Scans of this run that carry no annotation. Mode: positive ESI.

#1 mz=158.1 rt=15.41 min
46.1 [99]
56.9 [112]
83.8 [74]
102.0 [1000]
106.9 [117]
115.9 [149]
121.0 [37]
129.9 [183]
139.1 [70]
142.5 [51]

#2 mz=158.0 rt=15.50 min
56.7 [99]
102.0 [1000]
107.0 [239]
124.7 [105]
129.2 [78]
130.0 [74]
140.5 [67]
142.4 [166]
147.7 [209]
157.8 [135]

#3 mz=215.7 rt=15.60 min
114.2 [216]
135.1 [225]
157.7 [394]
173.6 [544]
174.9 [1000]
191.4 [664]
197.0 [770]
197.9 [682]
211.3 [276]
215.9 [685]

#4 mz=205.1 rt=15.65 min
131.1 [746]
162.9 [517]
176.1 [391]
177.1 [567]
184.1 [346]
187.2 [847]
189.1 [530]
193.0 [840]
195.1 [349]
205.1 [1000]

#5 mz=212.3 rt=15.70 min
85.0 [311]
142.9 [399]
166.2 [394]
169.0 [406]
170.4 [389]
188.7 [288]
193.7 [840]
195.1 [828]
208.6 [682]
212.1 [1000]

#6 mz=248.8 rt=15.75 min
114.8 [235]
172.8 [1000]
205.1 [290]
225.2 [255]
230.1 [470]
231.0 [355]
236.3 [341]
242.5 [246]
244.1 [260]
248.8 [365]

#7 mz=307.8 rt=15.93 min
224.2 [143]
247.6 [127]
252.0 [181]
260.3 [167]
279.0 [165]
288.8 [292]
290.3 [364]
291.1 [1000]
302.9 [214]
308.0 [193]

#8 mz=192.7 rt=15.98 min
105.2 [72]
122.0 [1000]
132.9 [119]
146.8 [219]
149.8 [34]
150.8 [142]
151.8 [319]
168.6 [62]
169.7 [204]
192.8 [490]

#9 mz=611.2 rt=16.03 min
354.8 [356]
397.9 [631]
423.1 [432]
525.9 [373]
565.1 [821]
566.3 [278]
567.3 [811]
592.3 [353]
593.4 [850]
611.4 [1000]

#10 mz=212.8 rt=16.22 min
94.3 [225]
107.4 [88]
120.0 [92]
166.6 [1000]
189.1 [173]
194.0 [144]
195.0 [816]
197.2 [132]
207.2 [423]
213.1 [267]

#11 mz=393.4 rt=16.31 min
304.3 [403]
329.8 [478]
330.8 [1000]
335.1 [594]
349.2 [383]
375.0 [414]
384.1 [550]
387.7 [445]
388.7 [586]
393.3 [1000]

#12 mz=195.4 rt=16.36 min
132.9 [245]
134.9 [258]
151.3 [132]
153.8 [1000]
171.6 [128]
177.0 [265]
183.0 [758]
186.1 [184]
188.2 [265]
191.8 [981]

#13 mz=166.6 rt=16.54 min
125.8 [1000]
143.5 [488]
151.2 [110]
166.7 [699]

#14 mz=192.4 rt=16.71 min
105.0 [85]
122.0 [1000]
122.9 [77]
133.0 [165]
145.6 [99]
151.8 [453]
168.7 [86]
169.7 [163]
180.3 [141]
192.2 [828]

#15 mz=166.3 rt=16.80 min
125.0 [74]
125.8 [1000]
142.7 [62]
143.6 [620]
151.1 [123]
161.2 [66]
166.7 [788]

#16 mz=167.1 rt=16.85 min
125.8 [1000]
142.8 [53]
143.6 [449]
151.1 [93]
161.3 [78]
163.4 [35]

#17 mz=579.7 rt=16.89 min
494.6 [511]
497.5 [315]
506.4 [354]
510.8 [724]
532.8 [489]
535.4 [284]
562.1 [655]
571.6 [346]
573.8 [337]
579.4 [1000]

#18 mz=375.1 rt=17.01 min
155.1 [56]
211.0 [136]
319.1 [393]
320.1 [36]
358.2 [1000]
359.2 [81]
375.1 [90]

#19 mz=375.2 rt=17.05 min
127.1 [44]
154.9 [98]
211.0 [229]
319.1 [542]
320.1 [70]
343.1 [36]
358.2 [1000]
359.2 [128]
375.2 [174]

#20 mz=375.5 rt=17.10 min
154.9 [53]
211.0 [247]
302.3 [46]
319.1 [516]
320.1 [40]
358.2 [1000]
359.3 [254]
375.1 [195]

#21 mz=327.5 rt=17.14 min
132.8 [167]
174.7 [272]
221.0 [139]
241.2 [175]
250.8 [1000]
268.8 [130]
303.0 [126]
308.4 [211]
309.0 [251]
327.2 [938]

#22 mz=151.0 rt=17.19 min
89.1 [70]
106.0 [94]
109.0 [117]
110.0 [213]
127.7 [1000]
130.0 [54]
132.8 [112]
138.7 [46]
145.7 [76]
150.7 [860]

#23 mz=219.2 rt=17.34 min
105.0 [36]
121.9 [33]
148.2 [33]
200.2 [52]
203.1 [1000]
204.0 [111]
206.5 [40]
219.0 [189]

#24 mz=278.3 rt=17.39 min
151.2 [50]
166.1 [1000]
167.1 [68]
278.1 [352]

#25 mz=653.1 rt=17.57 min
365.2 [112]
437.5 [167]
452.4 [229]
481.3 [192]
592.1 [157]
608.4 [162]
612.3 [144]
622.2 [107]
635.2 [311]
653.5 [1000]

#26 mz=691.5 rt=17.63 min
259.1 [54]
353.0 [51]
541.2 [45]
546.7 [117]
622.8 [70]
629.4 [62]
661.5 [44]
673.2 [1000]
674.2 [355]
691.3 [118]

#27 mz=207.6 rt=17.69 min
105.0 [56]
106.1 [64]
122.0 [638]
123.0 [1000]
123.9 [48]
146.9 [77]
148.9 [134]
151.1 [59]
189.9 [79]
207.2 [265]

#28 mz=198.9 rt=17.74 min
73.4 [520]
85.0 [361]
107.0 [377]
136.9 [378]
157.0 [426]
157.9 [764]
175.5 [411]
180.0 [344]
181.0 [1000]
198.9 [863]

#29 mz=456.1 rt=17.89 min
221.0 [326]
299.2 [332]
327.9 [432]
328.7 [1000]
396.6 [404]
408.4 [274]
434.4 [484]
436.9 [857]
453.8 [266]
456.3 [886]

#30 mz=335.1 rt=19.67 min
132.9 [156]
140.7 [44]
176.9 [151]
195.0 [1000]
228.5 [65]
229.1 [50]
273.0 [39]

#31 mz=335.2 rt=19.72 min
132.9 [106]
177.0 [88]
195.0 [1000]
228.9 [139]

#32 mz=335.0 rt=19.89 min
132.8 [206]
176.9 [199]
194.3 [90]
195.0 [1000]
228.7 [127]
272.8 [31]

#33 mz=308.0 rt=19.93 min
288.2 [1000]
291.9 [155]
308.2 [396]

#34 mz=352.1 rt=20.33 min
104.9 [103]
199.0 [42]
213.6 [51]
272.3 [70]
321.0 [116]
329.1 [35]
330.3 [114]
334.0 [55]
335.0 [1000]
347.1 [74]

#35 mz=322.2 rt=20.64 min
98.0 [384]
135.1 [348]
149.5 [342]
192.7 [416]
201.0 [419]
236.9 [267]
269.0 [293]
302.7 [426]
304.5 [562]
322.2 [1000]

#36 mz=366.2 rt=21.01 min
150.9 [644]
182.0 [920]
214.7 [598]
288.5 [896]
305.3 [790]
342.1 [672]
346.9 [1000]
351.2 [858]
361.7 [457]
366.6 [734]

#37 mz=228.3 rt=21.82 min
74.1 [96]
88.0 [745]
95.0 [90]
102.1 [477]
115.9 [235]
130.2 [120]
156.7 [60]
172.1 [57]
191.0 [101]
228.1 [1000]

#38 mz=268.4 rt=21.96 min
109.1 [93]
121.0 [129]
147.5 [115]
166.8 [93]
182.9 [71]
184.9 [117]
211.9 [69]
249.1 [232]
251.1 [91]
268.3 [1000]

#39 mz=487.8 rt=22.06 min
187.9 [716]
231.9 [243]
291.2 [287]
345.6 [512]
346.4 [430]
419.4 [681]
426.1 [520]
468.9 [413]
470.5 [409]
479.1 [1000]

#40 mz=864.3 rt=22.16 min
308.9 [69]
627.3 [49]
661.3 [70]
679.2 [134]
685.9 [50]
715.4 [53]
792.0 [175]
806.0 [49]
847.4 [1000]
862.3 [78]

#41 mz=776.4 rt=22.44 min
301.0 [95]
309.0 [79]
484.9 [67]
521.0 [57]
550.7 [53]
591.3 [49]
636.5 [79]
671.0 [49]
759.2 [1000]
776.5 [136]

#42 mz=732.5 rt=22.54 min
257.0 [58]
353.0 [60]
450.7 [40]
593.3 [42]
671.2 [32]
687.5 [50]
699.3 [58]
714.4 [75]
715.3 [1000]
732.7 [119]

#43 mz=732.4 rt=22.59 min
248.9 [95]
292.8 [56]
300.9 [39]
334.5 [59]
405.8 [106]
521.0 [82]
539.1 [42]
547.2 [47]
627.0 [44]
715.3 [1000]

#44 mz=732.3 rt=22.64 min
447.2 [285]
550.3 [133]
569.2 [48]
601.5 [228]
663.6 [213]
674.1 [90]
687.5 [104]
713.5 [235]
715.3 [1000]
732.5 [895]

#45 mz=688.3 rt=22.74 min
441.0 [297]
555.2 [322]
595.4 [222]
657.0 [303]
658.3 [1000]
669.1 [542]
671.3 [878]
688.2 [174]

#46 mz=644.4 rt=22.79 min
257.2 [35]
282.8 [38]
300.7 [38]
459.2 [92]
626.7 [70]
627.3 [1000]
644.4 [207]

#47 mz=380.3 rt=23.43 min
132.9 [69]
176.9 [58]
228.9 [37]
238.9 [246]
240.1 [52]
335.1 [112]
363.1 [1000]

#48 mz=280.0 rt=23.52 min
147.0 [43]
150.9 [58]
165.1 [54]
166.1 [181]
167.1 [192]
184.0 [85]
196.2 [58]
245.1 [581]
263.0 [1000]
280.2 [74]

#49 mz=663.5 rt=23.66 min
551.1 [204]
607.2 [1000]
636.6 [33]
663.5 [514]

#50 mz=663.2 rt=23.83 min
396.6 [15]
437.3 [20]
505.7 [33]
544.5 [14]
551.3 [287]
607.2 [376]
663.5 [1000]

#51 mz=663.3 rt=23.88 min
495.0 [76]
551.3 [375]
607.3 [1000]
647.6 [58]
663.5 [856]

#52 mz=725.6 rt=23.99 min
329.1 [16]
397.1 [16]
410.7 [33]
425.3 [43]
433.9 [15]
597.0 [21]
607.3 [19]
680.0 [16]
707.2 [37]
725.5 [1000]

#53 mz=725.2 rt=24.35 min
241.3 [49]
397.0 [66]
398.9 [83]
436.0 [44]
440.2 [120]
460.0 [76]
562.7 [88]
641.2 [50]
689.2 [51]
725.5 [1000]

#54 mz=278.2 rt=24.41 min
151.1 [50]
166.1 [1000]
167.1 [32]
278.1 [360]

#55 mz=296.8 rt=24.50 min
112.9 [296]
159.9 [519]
169.6 [207]
225.3 [1000]
237.0 [538]
260.9 [763]
267.4 [280]
269.1 [420]
278.0 [208]
280.2 [736]

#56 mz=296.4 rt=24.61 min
93.6 [179]
134.8 [117]
149.1 [193]
225.0 [1000]
227.0 [124]
252.1 [126]
261.0 [234]
277.2 [344]
279.0 [735]
296.2 [881]

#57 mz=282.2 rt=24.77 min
109.2 [38]
136.9 [41]
151.2 [40]
163.1 [62]
170.2 [38]
183.9 [64]
198.0 [86]
247.1 [911]
264.4 [136]
265.1 [1000]

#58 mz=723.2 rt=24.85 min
397.3 [1000]
398.2 [987]
399.0 [269]
410.8 [246]
430.5 [212]
432.8 [199]
435.0 [202]
436.1 [424]
437.5 [310]
438.3 [552]

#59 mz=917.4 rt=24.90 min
494.9 [122]
599.2 [57]
623.5 [51]
797.6 [83]
870.3 [64]
881.6 [92]
898.3 [71]
899.5 [72]
915.7 [342]
917.7 [1000]

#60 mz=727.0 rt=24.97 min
579.7 [181]
613.2 [1000]
682.2 [996]
709.2 [481]

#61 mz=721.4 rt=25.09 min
347.3 [29]
397.0 [698]
437.1 [35]
671.6 [38]
676.8 [53]
702.8 [52]
721.4 [1000]

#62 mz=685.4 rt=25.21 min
684.9 [53]
685.5 [1000]

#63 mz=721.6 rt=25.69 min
397.1 [431]
405.9 [16]
721.5 [1000]

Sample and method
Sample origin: Lichina pygmaea
Instrument: Ion Trap LC/MS Thermo
Study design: Total extracts of two lichen species of the Lichinaceae family were profiled by positive-mode LC-MS. The design compares the two species.
Preparation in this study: Total lichen extracts analysed by LC-MS on a Thermo ion trap instrument in positive ionisation mode.
Material: lichen thallus
Method: positive mode, ion trap LC-MS
Extract: total extract
Data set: Lichinaceae extracts positive mode
